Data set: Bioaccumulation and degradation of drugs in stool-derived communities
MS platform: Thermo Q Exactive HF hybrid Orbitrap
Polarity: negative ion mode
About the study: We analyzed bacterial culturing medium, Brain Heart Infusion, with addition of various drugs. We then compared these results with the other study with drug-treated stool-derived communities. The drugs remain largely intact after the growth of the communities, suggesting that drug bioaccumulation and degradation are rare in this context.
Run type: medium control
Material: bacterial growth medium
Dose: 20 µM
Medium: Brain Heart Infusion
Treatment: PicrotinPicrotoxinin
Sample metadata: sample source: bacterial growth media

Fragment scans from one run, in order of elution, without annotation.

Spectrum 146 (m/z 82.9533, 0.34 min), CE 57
>33%: 82.9532. 8-33%: 66.9583.

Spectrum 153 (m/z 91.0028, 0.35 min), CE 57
>33%: 65.0783 62.5623 58.7281 55.5753 50.9303 50.7639.

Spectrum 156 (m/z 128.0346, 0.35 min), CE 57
>33%: 128.0345.

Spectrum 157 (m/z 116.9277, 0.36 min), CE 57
>33%: 116.9277 99.9249. <8%: 73.0285.

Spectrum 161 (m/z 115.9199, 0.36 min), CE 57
>33%: 115.9198 99.9249. <8%: 71.8781 69.0156.

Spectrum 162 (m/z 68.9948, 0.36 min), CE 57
>33%: 68.9949. <8%: 65.2701 62.4217 61.4481 56.0184 55.1723 52.6175.

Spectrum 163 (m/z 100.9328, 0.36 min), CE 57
>33%: 100.9324 59.0685 52.9802.

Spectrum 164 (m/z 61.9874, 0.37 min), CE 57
>33%: 61.9874.

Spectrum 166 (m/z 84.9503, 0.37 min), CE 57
>33%: 84.9503. 8-33%: 68.9553. <8%: 82.0018 67.9164.

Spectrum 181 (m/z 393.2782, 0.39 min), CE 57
>33%: 191.4128 189.4653 179.4464 134.3251 80.7363 80.1313 72.3828.

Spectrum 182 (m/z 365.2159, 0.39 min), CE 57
>33%: 180.0422 148.0520. 8-33%: 365.2152 236.0705 114.1229.

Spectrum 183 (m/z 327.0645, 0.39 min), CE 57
>33%: 327.0643. 8-33%: 146.9379 137.1954 114.7089 102.9487 85.6550 85.3224 64.2563 59.7016.
